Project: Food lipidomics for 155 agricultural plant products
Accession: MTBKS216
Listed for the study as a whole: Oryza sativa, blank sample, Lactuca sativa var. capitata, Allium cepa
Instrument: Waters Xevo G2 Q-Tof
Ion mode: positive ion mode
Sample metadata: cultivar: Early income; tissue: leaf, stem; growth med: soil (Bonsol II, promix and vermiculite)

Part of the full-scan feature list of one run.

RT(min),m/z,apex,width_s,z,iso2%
11.68,716.520,3.2e2,4,-,-
11.68,147.931,8.7e2,2,-,-
11.68,171.148,3.9e2,3,-,-
11.69,188.961,7.4e2,3,-,-
11.69,157.135,5.2e2,1,-,-
11.69,342.260,4.8e2,1,-,-
11.69,688.472,3.0e2,1,-,-
11.70,688.495,4.3e2,4,-,-
11.70,693.456,4.2e2,2,-,-
11.70,536.450,3.7e2,4,-,-
11.70,190.958,8.0e2,7,-,-
11.70,207.158,3.0e2,2,-,-
11.71,871.575,9.6e2,9,-,-
11.71,171.143,3.3e2,1,-,-
11.71,129.102,3.8e2,2,-,-
11.71,147.932,1.0e3,17,-,-
11.71,111.091,3.1e2,2,-,-
11.72,758.572,3.0e2,2,-,-
11.72,712.499,5.2e2,2,-,-
11.72,782.576,4.7e2,1,-,-
11.72,872.568,4.7e2,3,-,-
11.72,279.160,4.5e2,3,-,-
11.72,427.386,3.4e2,1,-,-
11.73,125.105,6.6e2,2,-,-
11.73,715.504,5.0e2,3,-,-
11.73,716.526,3.3e2,2,-,-
11.73,139.117,3.1e2,3,-,-
11.74,188.956,6.7e2,3,-,-
11.74,537.436,3.6e2,1,-,-
11.74,688.484,4.6e2,3,-,-
11.74,944.260,3.7e2,2,-,-
11.75,690.507,1.0e3,30,1,21
11.75,199.167,4.9e2,4,-,-
11.75,695.454,4.2e2,1,-,-
11.76,155.118,3.0e2,1,-,-
11.77,673.479,4.1e2,2,-,-
11.77,536.439,4.0e2,2,-,-
11.77,575.498,3.0e2,4,-,-
11.77,170.130,1.0e3,6,-,-
11.78,907.532,3.5e2,1,-,-
11.78,183.142,3.4e2,2,-,-
11.78,714.529,3.7e2,2,-,-
11.78,719.470,3.6e2,4,-,-
11.78,892.543,5.4e2,2,-,-
11.78,872.561,4.0e2,6,-,-
11.78,139.124,3.3e2,2,-,-
11.79,241.207,4.1e2,3,-,-
11.79,712.496,6.5e2,4,-,-
11.79,713.476,4.4e2,2,-,-
11.79,944.768,3.5e2,4,-,-
11.80,893.549,4.4e2,2,-,-
11.80,872.591,3.3e2,2,-,-
11.81,392.285,4.9e2,2,-,-
11.81,149.022,8.5e2,4,-,-
11.81,695.457,5.0e2,3,-,-
11.81,756.561,3.4e2,3,-,-
11.81,714.517,7.8e2,2,-,-
11.81,279.148,4.3e2,1,-,-
11.82,190.957,9.5e2,14,-,-
11.82,170.136,4.8e2,3,-,-
11.82,118.084,4.0e2,2,-,-
11.82,171.152,3.5e2,2,-,-
11.83,139.120,3.5e2,1,-,-
11.83,714.486,8.0e2,2,-,-
11.83,536.431,7.6e2,2,-,-
11.83,695.442,6.9e2,3,-,-
11.83,697.433,3.0e2,2,-,-
11.84,712.486,6.5e2,2,-,-
11.84,392.292,4.3e2,3,-,-
11.85,968.953,5.6e2,2,-,-
11.85,894.559,3.7e2,4,-,-
11.85,139.115,3.6e2,2,-,-
11.86,714.508,9.5e2,2,-,-
11.86,183.151,3.8e2,3,-,-
11.87,688.495,4.0e2,6,1,-
11.87,894.542,4.2e2,4,-,-
11.87,1387.302,4.0e2,2,-,-
11.87,536.447,3.0e2,2,-,-
11.87,128.109,3.1e2,2,-,-
11.88,872.584,4.7e2,4,-,-
11.88,871.569,8.0e2,3,-,-
11.89,149.931,8.5e2,16,-,-
11.90,715.515,6.5e2,1,-,-
11.90,758.570,4.5e2,7,-,-
11.90,893.537,4.0e2,2,-,-
11.90,673.461,3.1e2,3,-,-
11.90,171.151,5.7e2,4,-,-
11.90,392.283,5.7e2,4,-,-
11.90,241.201,5.2e2,3,2,-
11.90,713.505,3.3e2,4,-,-
11.92,697.471,3.9e2,2,-,-
11.92,575.498,4.0e2,3,-,-
11.92,155.117,3.9e2,1,-,-
11.92,893.546,3.4e2,2,-,-
11.92,279.156,4.4e2,4,-,-
11.92,894.555,3.9e2,2,-,-
11.92,948.899,3.1e2,2,-,-
11.93,139.123,5.3e2,1,-,-
11.94,712.490,9.1e2,4,-,-
11.94,872.591,5.0e2,5,-,-
11.95,167.033,4.4e2,2,-,-
11.95,717.455,4.4e2,4,-,-
11.95,392.288,4.1e2,1,-,-
11.95,673.482,3.6e2,3,-,-
11.95,536.446,4.5e2,3,-,-
11.96,715.506,5.8e2,3,-,-
11.96,872.577,4.2e2,2,-,-
11.96,758.551,3.8e2,1,-,-
11.96,691.503,7.6e2,2,-,-
11.97,714.498,1.1e3,4,-,-
11.97,692.533,3.9e2,1,-,-
11.98,391.277,1.2e3,2,-,-
11.98,719.469,5.0e2,6,-,-
11.98,392.294,5.9e2,2,-,-
11.98,139.127,4.6e2,1,-,-
11.98,893.538,3.8e2,5,-,-
11.98,118.085,3.2e2,3,-,-
11.99,716.521,4.9e2,3,-,-
11.99,695.464,4.5e2,2,1,-
11.99,279.161,4.0e2,5,-,-
11.99,717.444,4.0e2,3,-,-
12.00,111.091,4.6e2,3,-,-
12.01,183.144,4.8e2,2,-,-
12.01,139.120,3.4e2,2,-,-
12.01,241.202,3.4e2,2,-,-
12.01,409.376,4.3e2,2,-,-
12.01,427.365,3.0e2,1,-,-
12.02,717.439,4.9e2,1,-,-
12.02,391.286,1.1e3,3,-,-
12.03,188.961,7.1e2,3,-,-
12.03,948.912,3.8e2,2,-,-
12.03,759.586,3.0e2,2,-,-
12.04,872.585,4.7e2,2,-,-
12.04,714.510,1.1e3,11,-,-
12.04,691.509,5.7e2,9,-,-
12.04,450.359,3.3e2,1,-,-
12.04,183.154,3.2e2,2,-,-
12.05,673.479,4.1e2,1,-,-
12.05,895.549,3.1e2,1,-,-
12.05,872.559,4.3e2,3,-,-
12.05,409.370,3.3e2,1,-,-
12.06,149.928,7.7e2,2,-,-
12.06,712.492,6.3e2,2,1,-
12.06,948.914,4.2e2,2,-,-
12.07,114.090,3.8e2,1,-,-
12.07,391.293,1.0e3,3,-,-
12.07,190.958,9.0e2,5,-,-
12.07,207.155,3.1e2,2,-,-
12.08,170.133,1.2e3,2,-,-
12.08,190.955,1.0e3,5,-,-
12.08,893.550,3.7e2,2,-,-
12.08,758.568,3.5e2,2,-,-
12.09,147.931,9.8e2,7,-,-
12.10,171.148,5.1e2,1,-,-
12.10,712.479,5.0e2,1,-,-
12.10,719.447,3.5e2,2,-,-
12.10,118.087,3.2e2,2,-,-
12.10,241.202,3.1e2,2,-,-
12.10,673.490,4.4e2,3,-,-
12.10,716.502,3.6e2,3,-,-
12.10,918.923,3.0e2,3,-,-
12.10,714.514,9.4e2,3,-,-
12.10,125.101,4.2e2,3,-,-
12.11,391.284,1.4e3,4,-,-
12.11,536.427,4.8e2,1,-,-
12.11,948.908,4.1e2,1,-,-
12.11,536.443,3.0e2,2,-,-
12.13,392.278,5.6e2,2,-,-
12.13,128.107,5.1e2,3,-,-
12.14,241.208,3.3e2,2,-,-
12.14,783.564,3.2e2,2,-,-
12.14,190.956,8.5e2,4,-,-
12.14,167.038,3.8e2,3,-,-
12.14,713.482,5.9e2,2,-,-
12.14,688.498,4.8e2,4,-,-
12.15,409.385,9.2e2,2,-,-
12.15,169.133,7.3e2,5,-,-
12.15,949.934,6.6e2,1,-,-
12.15,695.469,5.8e2,2,-,-
12.15,948.915,5.4e2,3,-,-
12.15,392.289,3.8e2,4,-,-
12.15,139.122,3.1e2,3,-,-
12.17,129.100,5.3e2,4,-,-
12.17,717.532,5.1e2,2,-,-
12.17,170.124,8.9e2,2,-,-
12.17,409.381,5.4e2,8,1,-
12.17,717.452,3.8e2,1,-,-
12.17,691.502,3.6e2,2,-,-
12.17,207.161,3.6e2,2,-,-
12.17,241.205,4.4e2,2,-,-
12.17,183.152,3.7e2,5,-,-
12.17,125.107,3.1e2,6,-,-
12.18,949.903,4.2e2,3,-,-
12.18,690.505,1.0e3,9,-,-
12.18,715.515,5.0e2,4,-,-
12.19,190.960,9.3e2,5,-,-
12.19,695.451,5.7e2,1,-,-
12.19,719.459,3.7e2,1,1,-
12.19,782.577,3.3e2,3,-,-
12.20,712.495,5.7e2,1,-,-
12.20,536.434,5.6e2,5,-,-
12.20,171.148,3.8e2,5,-,-
12.20,392.284,5.1e2,1,-,-
12.20,139.124,4.1e2,2,-,-
12.21,758.581,4.5e2,1,-,-
12.21,167.035,3.1e2,2,-,-
12.21,948.897,4.8e2,2,-,-
12.21,949.917,3.2e2,3,-,-
12.22,147.932,1.3e3,6,-,-
12.22,714.491,6.4e2,2,-,-
12.22,691.513,5.5e2,2,-,-
12.22,893.532,3.9e2,5,-,-
12.22,188.959,8.8e2,6,-,-
12.23,169.134,5.9e2,2,-,-
12.23,188.965,3.3e2,2,-,-
12.23,111.090,3.0e2,1,-,-
12.23,170.130,8.8e2,4,-,-
12.23,892.526,3.0e2,2,-,-
12.24,391.285,1.4e3,5,-,-
12.24,129.104,4.8e2,1,-,-
12.25,714.509,9.5e2,12,-,-
12.25,147.929,8.9e2,2,-,-
12.25,871.598,5.9e2,2,-,-
12.25,872.568,4.4e2,1,-,-
12.26,149.020,5.6e2,2,-,-
12.26,716.530,3.7e2,3,1,-
12.26,167.032,3.7e2,2,-,-
12.26,782.558,4.5e2,2,-,-
12.26,167.039,3.3e2,4,-,-
12.26,714.493,6.5e2,2,-,-
12.26,712.498,4.0e2,3,-,-
12.26,713.502,3.9e2,3,-,-
12.26,151.125,3.2e2,2,-,-
12.27,111.093,5.1e2,2,-,-
12.27,149.029,4.2e2,2,-,-
12.28,183.148,8.3e2,1,-,-
12.28,169.135,6.1e2,4,-,-
12.28,536.431,4.4e2,3,-,-
12.28,217.103,3.7e2,2,-,-
12.29,147.933,7.7e2,3,-,-
12.29,695.465,5.5e2,4,-,-
12.29,535.432,5.7e2,2,-,-
12.29,697.478,4.6e2,2,-,-
12.29,689.512,3.2e2,3,-,-
12.30,690.491,8.0e2,1,-,-
12.31,151.124,5.8e2,1,-,-
12.31,207.157,4.0e2,4,-,-
12.31,171.152,3.5e2,3,-,-
12.31,715.507,4.4e2,4,-,-
12.32,409.385,3.4e2,5,-,-
12.32,712.492,8.1e2,3,-,-
12.32,158.152,5.3e2,2,-,-
12.32,717.437,4.3e2,3,-,-
12.32,279.158,4.1e2,7,-,-
12.32,981.282,3.4e2,2,-,-
12.32,716.519,3.1e2,3,-,-
12.33,893.556,6.4e2,1,-,-
12.33,695.458,5.2e2,4,-,-
12.33,392.284,3.3e2,2,-,-
12.33,209.083,3.0e2,2,-,-
12.34,872.587,3.5e2,3,-,-
12.34,575.510,4.6e2,2,-,-
12.34,125.105,3.2e2,3,-,-
12.35,155.118,3.3e2,1,-,-
12.36,199.164,4.6e2,2,-,-
12.36,714.499,8.6e2,4,-,-
12.36,715.515,3.5e2,4,-,-
12.37,241.198,3.7e2,4,-,-
12.37,716.517,3.0e2,2,-,-
12.37,691.508,5.1e2,1,-,-
12.37,139.122,4.5e2,2,-,-
12.38,190.956,9.6e2,11,-,-
12.38,873.588,4.1e2,2,-,-
12.38,129.103,4.5e2,3,-,-
12.38,183.147,4.4e2,2,-,-
12.39,391.281,1.4e3,10,-,-
12.39,758.565,4.1e2,1,-,-
12.40,169.135,6.8e2,4,-,-
12.40,171.140,4.4e2,3,-,-
12.40,147.931,1.1e3,6,-,-
12.40,392.287,3.6e2,2,-,-
12.41,893.529,3.6e2,1,-,-
12.41,183.152,4.1e2,3,-,-
12.41,535.436,3.7e2,2,-,-
12.42,149.023,9.4e2,17,-,-
12.42,188.958,7.3e2,9,-,-
12.42,892.537,3.2e2,2,-,-
12.42,690.509,1.1e3,5,-,-
12.42,872.588,7.2e2,2,-,-
12.42,893.550,4.5e2,3,-,-
12.42,894.553,4.1e2,2,-,-
12.42,691.501,3.9e2,3,-,-
12.44,689.487,4.0e2,3,-,-
12.44,241.203,4.8e2,4,-,-
12.44,129.102,5.4e2,2,-,-
12.44,139.123,4.0e2,4,-,-
12.45,167.035,3.2e2,2,-,-
12.45,169.133,6.5e2,8,-,-
12.45,871.598,4.8e2,4,-,-
12.46,673.482,3.2e2,3,-,-
12.47,391.284,1.4e3,18,-,-
12.47,450.356,5.4e2,1,-,-
12.47,147.931,1.3e3,14,-,-
12.47,149.931,1.0e3,2,-,-
12.47,690.493,6.1e2,2,-,-
12.47,873.600,3.4e2,2,-,-
12.48,871.580,8.1e2,2,-,-
12.48,715.506,5.2e2,6,-,-
12.48,712.496,6.7e2,11,1,-
12.49,758.568,3.0e2,2,-,-
12.49,114.095,3.3e2,2,-,-
12.50,149.927,9.7e2,2,-,-
12.50,871.571,8.8e2,6,-,-
12.50,183.146,5.0e2,2,-,-
12.50,199.172,4.0e2,3,-,-
12.50,139.120,3.5e2,3,-,-
12.50,392.293,7.2e2,2,-,-
12.50,129.104,3.0e2,2,-,-
12.51,170.129,1.3e3,18,-,-
12.51,893.517,5.3e2,1,-,-
12.52,190.958,9.6e2,5,-,-
12.52,427.377,3.4e2,2,-,-
12.52,125.105,3.1e2,4,-,-
12.52,149.934,5.5e2,2,-,-
12.52,691.520,4.0e2,2,-,-
12.52,279.162,3.9e2,2,-,-
12.53,171.149,4.1e2,3,-,-
12.53,716.544,3.0e2,2,-,-
12.53,695.455,5.4e2,2,-,-
12.53,536.436,5.5e2,3,-,-
12.53,691.503,4.7e2,5,-,-
12.54,188.960,8.6e2,3,-,-
12.54,171.140,6.2e2,3,-,-
12.54,714.513,9.1e2,12,-,-
12.54,872.592,3.2e2,1,-,-
12.55,690.518,7.2e2,3,-,-
12.55,167.037,3.4e2,1,-,-
12.56,155.117,3.5e2,2,-,-
12.56,241.198,7.4e2,1,-,-
12.56,712.481,6.1e2,3,-,-
12.57,183.150,4.9e2,3,-,-
12.57,149.014,4.8e2,3,-,-
12.57,872.571,3.3e2,1,-,-
12.57,758.583,3.1e2,2,-,-
12.58,188.954,6.4e2,3,-,-
12.58,392.286,4.4e2,3,-,-
12.58,207.156,3.6e2,2,-,-
12.58,167.033,3.6e2,2,-,-
12.58,149.930,1.2e3,4,-,-
12.58,719.462,6.6e2,2,-,-
12.59,129.099,3.5e2,2,-,-
12.60,171.154,3.8e2,2,-,-
12.60,171.145,5.2e2,2,-,-
12.60,139.122,3.3e2,4,-,-
12.61,207.159,3.2e2,3,-,-
12.62,149.023,5.5e2,6,-,-
12.62,183.146,3.7e2,2,-,-
12.62,697.474,3.6e2,2,-,-
12.63,169.134,5.1e2,9,-,-
12.65,673.480,3.6e2,2,-,-
12.65,713.483,3.0e2,2,-,-
12.66,712.503,6.9e2,2,-,-
12.66,171.146,4.0e2,3,-,-
12.67,190.960,8.1e2,2,-,-
12.67,715.510,6.4e2,4,-,-
12.67,688.486,5.9e2,5,-,-
12.67,719.462,3.7e2,9,-,-
12.67,188.956,8.1e2,2,-,-
12.67,129.100,3.9e2,7,-,-
12.67,118.086,3.7e2,8,-,-
12.67,697.469,3.3e2,3,-,-
12.69,689.505,3.9e2,2,-,-
12.69,717.457,3.6e2,3,-,-
12.69,719.478,3.0e2,2,-,-
12.70,710.489,4.5e2,1,-,-
12.70,715.527,5.6e2,2,-,-
12.70,719.439,5.0e2,3,-,-
12.70,391.286,8.5e2,3,-,-
12.70,696.453,5.9e2,2,-,-
12.70,692.517,3.4e2,4,-,-
12.71,111.091,3.5e2,1,-,-
12.72,717.444,3.7e2,5,-,-
12.72,690.506,1.6e3,6,-,-
12.73,688.466,3.8e2,2,-,-
12.73,696.473,3.4e2,2,-,-
12.74,715.493,6.0e2,2,-,-
12.74,128.108,3.5e2,1,-,-
12.74,692.525,3.4e2,2,-,-
12.75,690.501,1.5e3,1,-,-
12.75,717.523,8.0e2,1,-,-
12.75,716.495,3.1e2,2,-,-
12.76,188.957,9.3e2,3,-,-
12.76,712.490,1.2e3,11,1,-
12.76,688.490,8.4e2,4,-,-
12.76,715.529,8.2e2,2,-,-
12.76,697.479,4.5e2,6,-,-
12.76,673.476,3.8e2,2,-,-
12.77,575.494,8.3e2,2,1,-
12.77,129.103,3.4e2,2,-,-
12.78,692.510,4.6e2,3,-,-
